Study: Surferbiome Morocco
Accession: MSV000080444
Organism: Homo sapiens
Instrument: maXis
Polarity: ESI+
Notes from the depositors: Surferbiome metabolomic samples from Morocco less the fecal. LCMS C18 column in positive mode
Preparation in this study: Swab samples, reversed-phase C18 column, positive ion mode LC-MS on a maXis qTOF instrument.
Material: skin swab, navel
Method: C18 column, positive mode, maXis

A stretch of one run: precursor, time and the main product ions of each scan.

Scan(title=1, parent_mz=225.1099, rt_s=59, ions=[(113.059, 34), (121.063, 41), (137.019, 31), (137.056, 36), (137.093, 28), (139.109, 37), (149.099, 35), (165.059, 40), (165.131, 42), (168.076, 36), (171.988, 29), (180.103, 36), (197.040, 40), (203.022, 29), (206.044, 30), (206.153, 28), (207.127, 50), (225.107, 100)])

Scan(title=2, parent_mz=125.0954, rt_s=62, ions=[(79.050, 48), (83.030, 30), (83.048, 43), (84.957, 25), (97.063, 47), (97.099, 33), (107.083, 92), (111.037, 42), (125.095, 100)])

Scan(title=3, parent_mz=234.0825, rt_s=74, ions=[(90.933, 32), (120.077, 35), (121.061, 42), (147.118, 47), (155.105, 38), (156.107, 42), (157.090, 38), (191.947, 48), (194.137, 34), (196.067, 45), (198.104, 39), (199.097, 100), (205.081, 90), (216.152, 47), (222.028, 45), (223.057, 56), (232.044, 35), (234.084, 35)])

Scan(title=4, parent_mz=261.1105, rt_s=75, ions=[(99.042, 54), (113.061, 49), (113.093, 57), (126.097, 51), (132.100, 99), (143.108, 53), (161.099, 56), (183.098, 100), (197.048, 49), (201.095, 63), (203.110, 47), (207.145, 52), (210.122, 47), (211.057, 50), (215.137, 53), (221.067, 47), (225.111, 48), (243.032, 100)])

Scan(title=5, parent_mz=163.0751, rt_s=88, ions=[(87.098, 10), (97.990, 11), (99.099, 8), (104.984, 10), (105.031, 24), (117.077, 1), (118.049, 14), (127.041, 14), (138.985, 6), (142.044, 15), (145.021, 6), (145.085, 11), (146.028, 14), (147.077, 14), (163.075, 100)])

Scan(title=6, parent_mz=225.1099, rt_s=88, ions=[(95.090, 19), (107.087, 19), (111.087, 23), (114.090, 35), (119.090, 25), (127.108, 24), (133.096, 21), (141.090, 19), (146.061, 20), (147.038, 24), (149.099, 24), (153.060, 20), (162.014, 22), (163.081, 25), (167.073, 26), (199.068, 26), (207.132, 22), (225.109, 100)])

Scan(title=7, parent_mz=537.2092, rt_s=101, ions=[(112.129, 7), (143.104, 7), (149.058, 6), (167.106, 9), (176.123, 7), (181.089, 9), (199.068, 9), (223.094, 10), (224.130, 7), (225.106, 25), (283.153, 7), (337.107, 100), (338.105, 26), (339.112, 7), (349.211, 8), (365.138, 8), (366.152, 7), (415.042, 8)])

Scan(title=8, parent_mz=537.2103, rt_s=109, ions=[(139.035, 5), (199.060, 6), (223.097, 11), (225.115, 23), (239.089, 5), (251.100, 6), (267.132, 6), (283.153, 5), (284.094, 5), (285.070, 6), (310.150, 5), (331.312, 6), (336.692, 5), (337.105, 100), (338.110, 31), (339.121, 8), (365.134, 5), (366.145, 5)])

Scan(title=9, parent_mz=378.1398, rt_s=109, ions=[(91.040, 25), (93.067, 25), (123.044, 49), (124.087, 40), (125.090, 25), (140.048, 44), (155.070, 60), (166.121, 24), (169.091, 26), (180.088, 25), (181.084, 34), (183.107, 50), (199.060, 100), (199.095, 37), (204.086, 24), (233.070, 25), (239.058, 24), (271.069, 32)])

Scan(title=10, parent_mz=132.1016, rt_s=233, ions=[(86.096, 60), (86.118, 15), (87.098, 14), (105.070, 16), (132.099, 100)])

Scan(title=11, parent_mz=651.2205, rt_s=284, ions=[(213.110, 5), (227.130, 5), (228.131, 8), (245.136, 6), (245.156, 5), (328.181, 5), (335.187, 12), (335.220, 10), (337.107, 100), (337.204, 5), (338.108, 27), (366.146, 5), (475.262, 7), (613.328, 7), (631.327, 5), (633.357, 5), (648.388, 5), (649.350, 17)])

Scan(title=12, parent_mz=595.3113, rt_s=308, ions=[(137.097, 10), (149.097, 13), (165.088, 10), (171.104, 11), (209.074, 10), (227.130, 10), (245.137, 9), (273.187, 12), (337.151, 11), (345.207, 9), (349.200, 10), (409.220, 19), (435.193, 19), (576.312, 12), (592.320, 12), (592.414, 11), (593.335, 34), (595.313, 100)])

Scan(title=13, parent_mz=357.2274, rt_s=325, ions=[(99.040, 11), (103.072, 22), (105.033, 37), (115.089, 11), (123.081, 13), (127.107, 12), (157.086, 14), (161.099, 13), (163.075, 100), (171.993, 11), (177.159, 11), (180.073, 13), (193.125, 11), (218.079, 11), (250.224, 12), (325.213, 12), (339.151, 18), (357.226, 39)])

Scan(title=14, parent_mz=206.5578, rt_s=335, ions=[(105.034, 100), (143.998, 24), (159.064, 25), (160.991, 55), (161.017, 27), (162.097, 29), (162.984, 23), (165.108, 32), (179.001, 53), (179.107, 26), (193.982, 21), (195.049, 54), (196.120, 25), (197.011, 89), (198.021, 26), (198.057, 21), (202.018, 22), (204.057, 30)])

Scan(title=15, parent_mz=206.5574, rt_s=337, ions=[(83.975, 13), (97.963, 12), (105.033, 100), (106.034, 20), (123.046, 18), (133.098, 6), (147.982, 15), (160.990, 31), (179.000, 58), (186.039, 21), (188.132, 16), (189.126, 11), (195.049, 38), (195.227, 4), (196.061, 20), (197.015, 27), (204.126, 14)])

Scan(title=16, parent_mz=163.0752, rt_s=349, ions=[(91.053, 11), (105.032, 18), (105.082, 3), (106.035, 19), (120.081, 10), (145.931, 9), (160.094, 15), (163.075, 100)])

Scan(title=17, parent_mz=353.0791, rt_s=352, ions=[(87.024, 27), (97.101, 28), (135.117, 28), (159.011, 25), (159.117, 27), (160.990, 27), (163.075, 26), (210.269, 28), (215.148, 25), (263.237, 26), (278.990, 28), (313.180, 100), (317.208, 36), (331.193, 93), (333.652, 30), (351.121, 67), (351.211, 71), (353.083, 33)])

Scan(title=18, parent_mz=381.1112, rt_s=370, ions=[(87.046, 10), (109.066, 9), (123.080, 9), (148.173, 11), (151.072, 11), (178.079, 9), (189.145, 10), (189.170, 10), (195.122, 9), (215.992, 8), (241.146, 9), (254.178, 10), (322.313, 10), (365.241, 11), (378.904, 9), (379.047, 10), (379.279, 15), (381.110, 100)])

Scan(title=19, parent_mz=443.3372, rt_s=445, ions=[(173.132, 4), (239.070, 4), (285.243, 6), (293.280, 6), (303.198, 5), (315.268, 5), (340.285, 5), (384.194, 6), (389.167, 4), (409.331, 5), (425.337, 13), (426.341, 6), (427.325, 4), (427.356, 10), (428.326, 5), (441.252, 6), (441.328, 7), (443.336, 100)])

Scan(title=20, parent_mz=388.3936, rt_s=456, ions=[(91.056, 30), (99.042, 17), (135.112, 14), (147.084, 15), (175.093, 15), (179.085, 16), (213.158, 14), (233.194, 19), (235.206, 15), (269.232, 14), (296.322, 17), (300.266, 18), (327.289, 15), (339.191, 18), (354.262, 15), (368.385, 21), (386.396, 27), (388.393, 100)])

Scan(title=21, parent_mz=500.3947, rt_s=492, ions=[(107.086, 18), (111.078, 16), (129.052, 14), (139.074, 16), (145.099, 13), (149.058, 16), (149.094, 22), (167.108, 25), (191.103, 16), (209.118, 69), (210.121, 18), (227.125, 23), (459.324, 43), (465.359, 100), (466.361, 31), (467.369, 13), (483.365, 28), (500.389, 18)])

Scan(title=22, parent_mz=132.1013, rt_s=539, ions=[(86.095, 57), (87.096, 15), (101.004, 8), (111.022, 19), (132.103, 100)])

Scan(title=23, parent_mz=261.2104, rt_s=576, ions=[(137.134, 12), (157.043, 10), (159.022, 7), (159.155, 12), (179.170, 10), (190.203, 10), (193.143, 9), (203.213, 10), (205.196, 10), (207.218, 10), (208.218, 9), (225.231, 13), (232.284, 10), (243.178, 10), (244.255, 9), (247.854, 13), (259.264, 11), (261.210, 100)])

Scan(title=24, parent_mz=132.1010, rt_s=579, ions=[(86.095, 100), (87.096, 21), (102.955, 13), (111.014, 3), (121.966, 17), (128.962, 22), (132.103, 75)])

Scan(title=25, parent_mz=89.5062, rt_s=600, ions=[(75.069, 3), (77.997, 10), (79.016, 6), (82.995, 7), (86.005, 8), (87.003, 100), (88.003, 15)])
